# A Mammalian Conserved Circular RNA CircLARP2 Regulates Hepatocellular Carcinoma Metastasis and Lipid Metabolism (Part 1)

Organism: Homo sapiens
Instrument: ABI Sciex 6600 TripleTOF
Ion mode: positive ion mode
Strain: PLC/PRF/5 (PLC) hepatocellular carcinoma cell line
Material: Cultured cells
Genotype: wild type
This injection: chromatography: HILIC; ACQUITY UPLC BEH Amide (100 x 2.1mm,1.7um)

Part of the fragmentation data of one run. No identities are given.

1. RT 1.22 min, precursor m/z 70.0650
* mz[41.0227]=2
* mz[41.0371]=11
* mz[42.0351]=5
* mz[43.0561]=11
* mz[44.0475]=2
* mz[68.0501]=9
* mz[70.0633]=100

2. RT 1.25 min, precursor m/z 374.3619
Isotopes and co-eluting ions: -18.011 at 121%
* mz[57.0685]=3
* mz[70.0657]=5
* mz[74.0567]=3
* mz[88.0774]=11
* mz[106.0821]=3
* mz[118.0896]=3
* mz[122.0809]=5
* mz[256.2668]=22
* mz[274.2787]=100
* mz[312.3287]=32
* mz[326.3450]=19
* mz[356.3528]=5
* mz[374.3665]=77

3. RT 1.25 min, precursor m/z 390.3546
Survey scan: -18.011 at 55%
* mz[43.0211]=11
* mz[45.0350]=22
* mz[87.0412]=11
* mz[88.0734]=11
* mz[89.0639]=48
* mz[90.0627]=17
* mz[91.0616]=17
* mz[133.0874]=17
* mz[134.0847]=11
* mz[256.2623]=17
* mz[274.2624]=17
* mz[284.2894]=70
* mz[316.2998]=22
* mz[328.3153]=100

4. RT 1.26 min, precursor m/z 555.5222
* mz[177.1119]=6
* mz[246.2329]=6
* mz[246.2483]=19
* mz[256.2668]=19
* mz[281.2695]=12
* mz[282.2555]=62
* mz[390.3383]=6
* mz[414.2506]=6
* mz[414.2849]=12
* mz[553.8199]=6
* mz[555.5276]=100

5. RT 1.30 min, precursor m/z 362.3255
* mz[57.0716]=2
* mz[70.0656]=5
* mz[88.0759]=6
* mz[102.0922]=5
* mz[132.1034]=5
* mz[146.1240]=3
* mz[212.2401]=3
* mz[256.2642]=87
* mz[300.2901]=66
* mz[344.3144]=9
* mz[362.3298]=100

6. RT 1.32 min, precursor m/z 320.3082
* mz[70.0656]=5
* mz[71.0701]=8
* mz[88.0746]=10
* mz[89.0784]=5
* mz[102.0908]=8
* mz[103.0928]=8
* mz[103.1000]=5
* mz[104.0940]=5
* mz[256.2642]=23
* mz[256.2799]=15
* mz[257.2707]=16
* mz[258.2679]=100
* mz[302.2878]=13
* mz[320.3081]=79

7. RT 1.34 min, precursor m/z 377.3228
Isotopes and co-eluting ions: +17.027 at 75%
* mz[89.0585]=100
* mz[109.1005]=100
* mz[133.0905]=100
* mz[218.2040]=100
* mz[243.0829]=100
* mz[285.3041]=100
* mz[303.1827]=100

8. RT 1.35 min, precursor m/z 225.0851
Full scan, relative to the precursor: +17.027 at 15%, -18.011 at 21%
* mz[57.0674]=100
* mz[67.0557]=100
* mz[87.0490]=100
* mz[121.0906]=100
* mz[150.0536]=100

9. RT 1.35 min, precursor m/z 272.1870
* mz[57.0738]=50
* mz[58.0632]=100
* mz[71.0796]=50
* mz[88.0799]=50
* mz[100.0748]=50
* mz[130.0634]=50
* mz[133.0273]=50
* mz[148.0789]=50
* mz[195.1368]=100
* mz[212.2361]=100
* mz[212.2484]=50
* mz[230.1259]=50

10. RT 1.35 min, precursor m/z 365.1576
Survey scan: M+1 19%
* mz[365.1332]=40
* mz[365.1600]=100
* mz[365.2487]=20

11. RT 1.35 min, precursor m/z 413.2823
* mz[95.0836]=50
* mz[205.0690]=50
* mz[256.2598]=50
* mz[310.2383]=100
* mz[310.2705]=100
* mz[310.2828]=50

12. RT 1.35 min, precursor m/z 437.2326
* mz[242.2423]=10
* mz[437.2350]=100

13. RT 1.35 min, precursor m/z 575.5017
* mz[575.2568]=17
* mz[575.5062]=100

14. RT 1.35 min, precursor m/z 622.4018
* mz[103.0758]=100
* mz[103.0815]=50
* mz[147.1041]=50
* mz[184.0720]=100
* mz[191.1160]=50
* mz[605.3466]=50
* mz[605.3812]=100
* mz[622.4063]=50

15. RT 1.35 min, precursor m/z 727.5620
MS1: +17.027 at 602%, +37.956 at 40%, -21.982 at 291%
* mz[364.2771]=100
* mz[668.5030]=100

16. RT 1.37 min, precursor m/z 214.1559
* mz[42.9142]=100
* mz[43.0588]=100
* mz[44.0446]=50
* mz[44.9812]=50
* mz[56.0507]=100
* mz[57.0694]=50
* mz[67.0579]=100
* mz[69.0658]=50
* mz[93.0731]=100
* mz[95.0876]=50
* mz[110.0978]=50
* mz[111.0865]=50
* mz[117.0669]=100
* mz[136.0457]=50

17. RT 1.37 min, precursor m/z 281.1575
* mz[44.0493]=33
* mz[59.9891]=67
* mz[59.9923]=33
* mz[67.0441]=33
* mz[81.0402]=33
* mz[88.0192]=67
* mz[116.0474]=67
* mz[116.0550]=33
* mz[122.0666]=33
* mz[122.0744]=33
* mz[123.0794]=100
* mz[150.0207]=33
* mz[151.0293]=33
* mz[165.0758]=33

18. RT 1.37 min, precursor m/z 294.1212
* mz[43.0155]=7
* mz[55.0182]=7
* mz[87.0410]=7
* mz[115.0716]=7
* mz[120.0782]=14
* mz[135.0690]=14
* mz[162.0763]=100
* mz[268.2928]=7

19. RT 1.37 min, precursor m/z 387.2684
* mz[130.0457]=67
* mz[162.0226]=33
* mz[226.2432]=33
* mz[267.1938]=33
* mz[284.2390]=100
* mz[284.2769]=67
* mz[370.2335]=33
* mz[387.2701]=67

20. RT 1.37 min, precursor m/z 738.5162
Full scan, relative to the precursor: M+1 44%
* mz[336.1031]=33
* mz[361.2657]=33
* mz[378.2856]=33
* mz[597.4681]=100
* mz[597.5060]=67
* mz[679.4281]=33
* mz[679.4831]=33
* mz[695.4586]=33

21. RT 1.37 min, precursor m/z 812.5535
* mz[184.0756]=100
* mz[185.0664]=9
* mz[185.0798]=19
* mz[671.4994]=9
* mz[753.4515]=9
* mz[753.4863]=19
* mz[753.5172]=19
* mz[754.5358]=9

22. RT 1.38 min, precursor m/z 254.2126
* mz[69.0681]=24
* mz[70.0679]=12
* mz[71.0807]=12
* mz[87.0463]=24
* mz[88.0719]=24
* mz[88.0811]=24
* mz[102.0907]=24
* mz[106.0804]=24
* mz[126.9712]=12
* mz[159.1201]=12
* mz[228.2259]=24
* mz[246.2389]=100

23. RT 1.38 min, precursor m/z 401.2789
* mz[130.0472]=100
* mz[298.2503]=50

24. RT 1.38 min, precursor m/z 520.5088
* mz[45.0321]=16
* mz[73.0622]=16
* mz[87.0463]=8
* mz[89.0624]=100
* mz[133.0855]=68
* mz[175.0863]=8
* mz[177.1133]=31
* mz[177.1283]=16
* mz[221.1362]=8
* mz[221.1529]=8
* mz[252.2732]=8
* mz[264.2708]=31
* mz[264.2891]=16
* mz[503.3021]=23

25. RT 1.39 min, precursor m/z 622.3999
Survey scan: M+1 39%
* mz[89.0558]=50
* mz[103.0742]=100
* mz[133.0839]=100
* mz[147.0903]=50
* mz[177.1040]=100
* mz[177.1133]=50
* mz[184.0603]=100
* mz[191.1332]=50
* mz[605.3804]=100

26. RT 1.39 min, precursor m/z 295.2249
* mz[55.0505]=50
* mz[58.0685]=50
* mz[69.0658]=50
* mz[136.0588]=100
* mz[162.0709]=50
* mz[163.0760]=50
* mz[200.2021]=50

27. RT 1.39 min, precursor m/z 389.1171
* mz[45.0340]=56
* mz[46.0334]=8
* mz[87.0410]=8
* mz[89.0611]=100
* mz[90.0638]=33
* mz[133.0855]=43
* mz[134.0941]=21
* mz[144.1010]=12
* mz[177.1096]=16
* mz[178.1152]=16
* mz[284.1679]=8
* mz[311.1271]=16
* mz[311.1469]=16
* mz[328.1999]=8

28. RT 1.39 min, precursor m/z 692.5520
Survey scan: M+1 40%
* mz[184.0622]=33
* mz[184.0756]=100
* mz[185.0798]=33
* mz[692.5450]=67
* mz[692.5598]=33

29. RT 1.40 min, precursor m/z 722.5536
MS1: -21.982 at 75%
* mz[185.0760]=33
* mz[359.2466]=100
* mz[364.2552]=33

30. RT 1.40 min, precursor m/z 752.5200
* mz[184.0756]=50
* mz[361.2469]=25
* mz[361.2683]=50
* mz[363.2850]=50
* mz[388.2911]=25
* mz[389.3024]=50
* mz[390.2485]=25
* mz[390.2624]=25
* mz[392.2776]=25
* mz[611.4878]=25
* mz[611.5190]=25
* mz[611.5399]=50
* mz[693.4550]=75
* mz[752.5106]=100

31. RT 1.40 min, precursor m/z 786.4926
* mz[86.0970]=2
* mz[184.0718]=100
* mz[784.1724]=2

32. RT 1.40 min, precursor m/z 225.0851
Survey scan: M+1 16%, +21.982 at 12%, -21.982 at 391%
* mz[46.0363]=50
* mz[77.0428]=50
* mz[105.0280]=50
* mz[123.0608]=50
* mz[209.0280]=100

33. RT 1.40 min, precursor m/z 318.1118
* mz[43.0561]=2
* mz[57.0674]=3
* mz[58.0642]=2
* mz[70.0668]=12
* mz[84.0532]=3
* mz[88.0733]=22
* mz[102.0880]=18
* mz[122.0760]=2
* mz[132.1002]=2
* mz[256.2642]=100
* mz[270.2762]=12
* mz[282.2645]=2
* mz[300.2756]=9
* mz[300.3048]=6

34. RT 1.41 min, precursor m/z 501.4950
* mz[256.2575]=100
* mz[270.2855]=30
* mz[284.2891]=15
* mz[318.2893]=45
* mz[318.3044]=30
* mz[318.3219]=15
* mz[399.0226]=15

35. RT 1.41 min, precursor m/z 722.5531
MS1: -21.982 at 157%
* mz[184.0720]=18
* mz[184.0777]=6
* mz[359.2577]=18
* mz[361.2874]=6
* mz[364.2476]=6
* mz[482.2727]=6
* mz[722.5441]=100

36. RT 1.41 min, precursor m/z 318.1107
* mz[57.0674]=3
* mz[70.0621]=6
* mz[71.0844]=3
* mz[88.0759]=25
* mz[102.0880]=9
* mz[118.0879]=2
* mz[212.2422]=2
* mz[256.2642]=100
* mz[270.2716]=19
* mz[300.2902]=8

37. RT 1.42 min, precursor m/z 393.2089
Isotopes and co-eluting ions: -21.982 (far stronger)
* mz[89.0585]=2
* mz[149.0140]=2
* mz[150.0295]=5
* mz[376.2662]=7
* mz[393.2137]=100

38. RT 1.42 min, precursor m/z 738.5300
* mz[184.0777]=67
* mz[561.4047]=33
* mz[597.4584]=33
* mz[597.4791]=33
* mz[597.5168]=100
* mz[679.4471]=67
* mz[679.4800]=33

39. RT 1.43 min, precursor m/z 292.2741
* mz[106.0703]=67
* mz[147.0597]=33
* mz[157.0760]=33
* mz[160.1092]=67
* mz[230.2409]=100
* mz[244.2542]=67

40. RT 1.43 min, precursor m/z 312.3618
* mz[109.0990]=33
* mz[232.0997]=33
* mz[303.3074]=100
* mz[303.3221]=33

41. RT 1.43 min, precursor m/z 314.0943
* mz[57.0684]=100
* mz[67.0511]=33
* mz[70.0620]=33
* mz[97.0282]=33
* mz[136.0573]=100
* mz[258.2205]=33
* mz[297.1086]=33

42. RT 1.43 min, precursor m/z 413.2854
* mz[293.2193]=100
* mz[310.2604]=100
* mz[310.2877]=100

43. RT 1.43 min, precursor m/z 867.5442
* mz[601.4941]=15
* mz[782.5527]=100
* mz[782.5959]=46
* mz[809.5957]=15
* mz[867.5371]=81

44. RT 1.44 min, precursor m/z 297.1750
* mz[59.9891]=23
* mz[67.0522]=8
* mz[72.0830]=31
* mz[81.0693]=8
* mz[88.0219]=100
* mz[116.0520]=87
* mz[122.0714]=23
* mz[123.0733]=16
* mz[137.0639]=16
* mz[148.0190]=31
* mz[254.0442]=23
* mz[256.2619]=16
* mz[265.0277]=23
* mz[281.0617]=16

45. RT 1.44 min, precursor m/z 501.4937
* mz[256.2597]=100
* mz[256.2844]=11
* mz[399.0309]=11
* mz[501.4978]=21

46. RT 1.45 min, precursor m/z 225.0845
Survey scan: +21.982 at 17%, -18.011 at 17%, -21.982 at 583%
* mz[45.0360]=100
* mz[71.0442]=50
* mz[71.0856]=50
* mz[75.0406]=50
* mz[79.0565]=50
* mz[81.0720]=100
* mz[88.0800]=50
* mz[95.0823]=50
* mz[101.9405]=50
* mz[105.0282]=50
* mz[109.1007]=50
* mz[147.1128]=50
* mz[155.0610]=50
* mz[218.2105]=100

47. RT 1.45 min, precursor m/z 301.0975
* mz[45.0350]=60
* mz[46.0354]=20
* mz[84.0881]=20
* mz[88.0774]=20
* mz[89.0547]=60
* mz[90.0613]=60
* mz[133.0858]=40
* mz[134.0912]=60
* mz[136.0558]=40
* mz[136.0657]=100
* mz[137.0608]=80
* mz[209.1076]=20
* mz[241.1197]=20
* mz[283.2739]=20

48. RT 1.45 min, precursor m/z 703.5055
* mz[184.0760]=100
* mz[685.5641]=2

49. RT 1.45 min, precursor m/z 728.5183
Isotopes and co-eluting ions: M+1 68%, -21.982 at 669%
* mz[184.0684]=100
* mz[339.2698]=33
* mz[339.2983]=67
* mz[390.2689]=33
* mz[545.4651]=33
* mz[587.5058]=33
* mz[669.4051]=67
* mz[669.4342]=67
* mz[669.4451]=33
* mz[669.4706]=67
* mz[703.5809]=67
* mz[703.5995]=33

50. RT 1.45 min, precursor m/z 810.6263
* mz[86.0986]=20
* mz[184.0760]=100
* mz[725.5436]=40
* mz[725.5739]=20
* mz[728.4952]=20
* mz[728.5293]=20
* mz[751.4797]=40
* mz[751.5143]=20
* mz[751.5375]=40

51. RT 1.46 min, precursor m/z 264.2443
* mz[93.0679]=100
* mz[130.0700]=100
* mz[202.2098]=100
* mz[207.0279]=100
* mz[247.0958]=100
* mz[247.1289]=100

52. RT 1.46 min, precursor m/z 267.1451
* mz[69.0706]=50
* mz[81.0429]=50
* mz[95.0837]=50
* mz[98.9884]=50
* mz[122.0684]=100
* mz[123.0703]=50
* mz[149.0605]=50
* mz[209.1441]=100
* mz[223.0781]=50

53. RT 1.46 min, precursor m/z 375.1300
* mz[88.0682]=100
* mz[243.0766]=100
* mz[268.9890]=100
* mz[313.3154]=100
* mz[313.3378]=100
* mz[327.3332]=100
* mz[334.2799]=100
* mz[357.0986]=100
* mz[357.1518]=100

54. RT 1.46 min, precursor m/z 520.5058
* mz[45.0360]=34
* mz[87.0412]=23
* mz[89.0613]=83
* mz[131.0671]=11
* mz[133.0842]=100
* mz[177.1082]=46
* mz[264.2715]=46
* mz[282.2862]=23
* mz[459.2556]=11
* mz[503.2813]=23
* mz[503.3128]=23

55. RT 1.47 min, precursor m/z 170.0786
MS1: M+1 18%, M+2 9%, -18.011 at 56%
* mz[77.0379]=8
* mz[79.0576]=8
* mz[81.0593]=6
* mz[84.0403]=4
* mz[94.0587]=6
* mz[95.0685]=4
* mz[106.0603]=6
* mz[116.0536]=6
* mz[124.0715]=10
* mz[134.0552]=100
* mz[143.0606]=6
* mz[152.0692]=20
* mz[153.0446]=8
* mz[170.0747]=11

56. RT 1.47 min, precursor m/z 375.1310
* mz[116.0506]=12
* mz[119.0305]=12
* mz[136.0557]=88
* mz[136.0655]=100
* mz[163.0386]=12
* mz[243.0829]=24
* mz[243.0983]=37
* mz[285.1000]=12
* mz[313.3175]=12
* mz[327.3558]=12
* mz[357.1115]=12

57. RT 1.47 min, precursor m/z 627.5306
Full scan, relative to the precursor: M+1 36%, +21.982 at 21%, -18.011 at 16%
* mz[339.2902]=100
* mz[341.2887]=50
* mz[341.3069]=100
* mz[341.3277]=50

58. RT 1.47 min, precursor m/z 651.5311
* mz[184.0644]=25
* mz[184.0816]=100
* mz[217.0722]=25
* mz[474.3439]=25
* mz[651.5358]=99

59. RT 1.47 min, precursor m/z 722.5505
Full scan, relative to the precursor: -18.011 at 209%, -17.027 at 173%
* mz[184.0644]=13
* mz[359.2285]=7
* mz[359.2471]=7
* mz[359.2737]=7
* mz[364.2477]=7
* mz[581.4784]=7
* mz[722.5557]=100

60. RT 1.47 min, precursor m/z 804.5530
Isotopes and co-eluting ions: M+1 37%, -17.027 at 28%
* mz[184.0663]=13
* mz[184.0854]=13
* mz[621.4987]=13
* mz[745.4432]=13
* mz[800.5493]=13
* mz[800.5970]=13
* mz[804.5541]=100

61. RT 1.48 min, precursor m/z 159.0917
* mz[104.0510]=33
* mz[114.0610]=33
* mz[115.0521]=67
* mz[116.0461]=33
* mz[117.0564]=67
* mz[129.0446]=33
* mz[130.0570]=67
* mz[130.0683]=100
* mz[131.0670]=100
* mz[131.0799]=33
* mz[132.0470]=33
* mz[132.0776]=67
* mz[142.0606]=67

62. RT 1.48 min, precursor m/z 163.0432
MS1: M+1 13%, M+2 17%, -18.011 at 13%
* mz[45.0322]=67
* mz[57.0695]=33
* mz[65.0390]=33
* mz[77.0379]=67
* mz[80.0453]=33
* mz[84.0751]=33
* mz[91.0481]=33
* mz[106.0631]=33
* mz[117.0549]=100
* mz[117.0671]=33
* mz[130.0554]=67
* mz[130.0699]=33
* mz[132.0841]=67
* mz[135.0479]=33

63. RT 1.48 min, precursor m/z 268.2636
* mz[97.0988]=33
* mz[136.0606]=100

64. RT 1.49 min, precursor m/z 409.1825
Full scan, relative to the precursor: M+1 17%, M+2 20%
* mz[409.1919]=100

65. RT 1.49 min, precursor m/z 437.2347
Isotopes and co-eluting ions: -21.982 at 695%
* mz[133.0840]=18
* mz[437.2321]=100

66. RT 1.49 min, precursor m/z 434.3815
* mz[45.0359]=40
* mz[87.0477]=20
* mz[89.0559]=100
* mz[91.0575]=20
* mz[133.0938]=100
* mz[134.0845]=20
* mz[320.2957]=20
* mz[372.3324]=20
* mz[417.2529]=20

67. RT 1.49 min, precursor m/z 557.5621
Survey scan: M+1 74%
* mz[89.0585]=50
* mz[256.2553]=100
* mz[256.2755]=50
* mz[284.2867]=50

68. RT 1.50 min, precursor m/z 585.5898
* mz[133.0840]=40
* mz[177.1117]=40
* mz[299.1347]=20
* mz[372.2185]=20
* mz[585.5857]=100

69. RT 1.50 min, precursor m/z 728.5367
* mz[184.0682]=75
* mz[339.2720]=25
* mz[339.2953]=100
* mz[390.2601]=25
* mz[545.4580]=25
* mz[587.4984]=25
* mz[587.5222]=25
* mz[669.3971]=25
* mz[669.4516]=50
* mz[692.4979]=25

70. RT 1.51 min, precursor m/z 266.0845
* mz[55.0568]=20
* mz[57.0663]=20
* mz[59.0449]=20
* mz[72.0413]=40
* mz[85.0222]=40
* mz[87.0464]=40
* mz[100.0734]=20
* mz[101.0556]=20
* mz[101.0697]=20
* mz[115.0717]=40
* mz[123.0858]=20
* mz[134.0682]=20
* mz[136.0590]=100
* mz[145.0965]=20

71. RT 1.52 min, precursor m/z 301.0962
* mz[41.0362]=5
* mz[45.0331]=20
* mz[46.0354]=5
* mz[63.0050]=10
* mz[78.0215]=5
* mz[84.0558]=5
* mz[89.0572]=20
* mz[90.0586]=20
* mz[122.1087]=5
* mz[124.0919]=5
* mz[134.0862]=5
* mz[136.0656]=65
* mz[137.0623]=100
* mz[283.2784]=10

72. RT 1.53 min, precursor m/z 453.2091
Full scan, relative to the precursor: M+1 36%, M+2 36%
* mz[45.0331]=50
* mz[89.0678]=50
* mz[133.0905]=50
* mz[210.1878]=100
* mz[227.2105]=50
* mz[239.1445]=50
* mz[251.1566]=50

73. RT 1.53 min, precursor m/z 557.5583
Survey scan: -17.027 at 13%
* mz[89.0559]=33
* mz[133.0889]=33
* mz[177.1098]=67
* mz[256.2531]=67
* mz[256.2778]=33
* mz[284.2892]=100
* mz[284.3034]=67
* mz[328.3124]=33
* mz[328.3252]=33
* mz[372.2185]=33
* mz[372.2348]=67

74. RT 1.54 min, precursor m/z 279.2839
* mz[41.0380]=3
* mz[57.0685]=6
* mz[71.0844]=3
* mz[88.0760]=3
* mz[121.0258]=6
* mz[136.0623]=3
* mz[149.0244]=100
* mz[201.0464]=32
* mz[236.0623]=3

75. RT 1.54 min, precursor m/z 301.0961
* mz[45.0350]=8
* mz[61.0122]=12
* mz[63.0028]=8
* mz[69.0706]=8
* mz[89.0613]=12
* mz[98.0288]=8
* mz[133.0809]=8
* mz[134.0911]=8
* mz[136.0623]=100
* mz[137.0641]=85
* mz[138.0612]=8
* mz[253.2679]=8
* mz[265.2660]=12
* mz[283.2785]=8

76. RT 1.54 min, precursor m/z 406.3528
* mz[70.0645]=5
* mz[212.2260]=5
* mz[256.2577]=14
* mz[256.2712]=9
* mz[300.2953]=56
* mz[344.3148]=55
* mz[388.3390]=5
* mz[406.3574]=100

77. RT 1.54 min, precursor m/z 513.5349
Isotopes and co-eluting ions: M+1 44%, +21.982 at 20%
* mz[89.0652]=15
* mz[133.0809]=8
* mz[177.1137]=8
* mz[256.2510]=15
* mz[284.2917]=100
* mz[513.5309]=22

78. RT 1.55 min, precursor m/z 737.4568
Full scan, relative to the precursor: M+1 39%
* mz[160.0382]=33
* mz[184.0741]=11
* mz[335.0998]=11
* mz[560.3801]=11
* mz[560.4134]=11
* mz[578.4973]=11
* mz[596.4530]=11
* mz[719.3942]=11
* mz[719.4395]=44
* mz[719.4960]=22
* mz[737.4657]=100

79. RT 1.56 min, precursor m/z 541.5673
* mz[89.0546]=20
* mz[228.2177]=20
* mz[228.2283]=20
* mz[256.2755]=80
* mz[284.0641]=20
* mz[284.2726]=20
* mz[284.2844]=40
* mz[284.3010]=80
* mz[284.3199]=60
* mz[298.0809]=20
* mz[312.3308]=100
* mz[328.2233]=40
* mz[340.3678]=40
* mz[399.0227]=20

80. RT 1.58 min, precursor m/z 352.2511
* mz[57.0695]=25
* mz[71.0796]=25
* mz[81.0656]=25
* mz[84.0751]=25
* mz[138.9939]=25
* mz[160.0381]=75
* mz[160.0488]=75
* mz[166.0488]=50
* mz[176.0679]=100
* mz[184.0625]=100
* mz[235.0571]=50
* mz[261.1100]=50
* mz[330.3398]=100
* mz[330.3576]=75

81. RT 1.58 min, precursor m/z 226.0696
* mz[55.0537]=50
* mz[67.0580]=50
* mz[77.0366]=50
* mz[79.0552]=50
* mz[81.0681]=100
* mz[95.0836]=100
* mz[97.0559]=50
* mz[105.0670]=50
* mz[107.0466]=50
* mz[107.0859]=50
* mz[111.0807]=50
* mz[114.0895]=50
* mz[121.0953]=50
* mz[131.0799]=100

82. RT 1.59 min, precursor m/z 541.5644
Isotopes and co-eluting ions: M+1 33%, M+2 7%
* mz[89.0519]=11
* mz[131.0719]=11
* mz[133.0857]=11
* mz[256.2666]=53
* mz[284.2939]=42
* mz[312.3110]=42
* mz[312.3409]=53
* mz[328.2005]=11
* mz[399.0284]=11
* mz[539.8736]=11
* mz[541.5630]=100

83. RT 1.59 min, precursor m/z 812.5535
* mz[184.0702]=58
* mz[184.0816]=100
* mz[541.5499]=7
* mz[727.4785]=7
* mz[727.5467]=7
* mz[753.4720]=15
* mz[753.5298]=15
* mz[754.5061]=15
* mz[754.5292]=7
* mz[754.5679]=7
* mz[754.6026]=7
* mz[812.5538]=64

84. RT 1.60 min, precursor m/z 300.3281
* mz[45.0350]=4
* mz[63.0062]=6
* mz[77.0218]=2
* mz[89.0599]=8
* mz[136.0607]=100
* mz[137.0607]=8
* mz[138.0677]=4
* mz[300.3318]=2

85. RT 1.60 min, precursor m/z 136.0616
* mz[65.0061]=4
* mz[65.0117]=9
* mz[65.0435]=9
* mz[66.0469]=4
* mz[67.0269]=9
* mz[91.0468]=13
* mz[92.0228]=22
* mz[94.0382]=9
* mz[107.0742]=9
* mz[109.0169]=9
* mz[109.0491]=9
* mz[119.0320]=100
* mz[121.0844]=9
* mz[136.0639]=65

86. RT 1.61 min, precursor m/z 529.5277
* mz[122.0667]=67
* mz[256.2597]=100
* mz[300.2756]=33
* mz[408.2884]=67
* mz[408.3139]=33

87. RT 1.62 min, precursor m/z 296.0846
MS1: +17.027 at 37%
* mz[87.0424]=33
* mz[136.0622]=100
* mz[143.0085]=33
* mz[149.0226]=33
* mz[164.0881]=67
* mz[174.0876]=33

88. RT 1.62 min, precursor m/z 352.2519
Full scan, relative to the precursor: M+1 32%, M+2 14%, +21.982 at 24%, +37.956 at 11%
* mz[57.0695]=3
* mz[67.0511]=3
* mz[84.0828]=6
* mz[85.0974]=3
* mz[101.0542]=3
* mz[110.0685]=3
* mz[145.0659]=3
* mz[160.0363]=3
* mz[160.0470]=3
* mz[166.0506]=3
* mz[176.0734]=3
* mz[184.0625]=15
* mz[261.0940]=6
* mz[352.2552]=100

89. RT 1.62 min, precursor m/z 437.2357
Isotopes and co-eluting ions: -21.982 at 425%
* mz[169.0226]=100

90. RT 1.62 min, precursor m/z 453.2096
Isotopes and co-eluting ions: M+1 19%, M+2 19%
* mz[45.0350]=4
* mz[89.0546]=4
* mz[90.0626]=4
* mz[227.2147]=4
* mz[239.1422]=9
* mz[240.1472]=4
* mz[453.2101]=100

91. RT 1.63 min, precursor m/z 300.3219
* mz[45.0340]=4
* mz[63.0061]=6
* mz[77.0206]=3
* mz[89.0585]=7
* mz[97.0268]=3
* mz[119.0350]=3
* mz[136.0622]=100
* mz[137.0656]=12
* mz[138.0627]=3
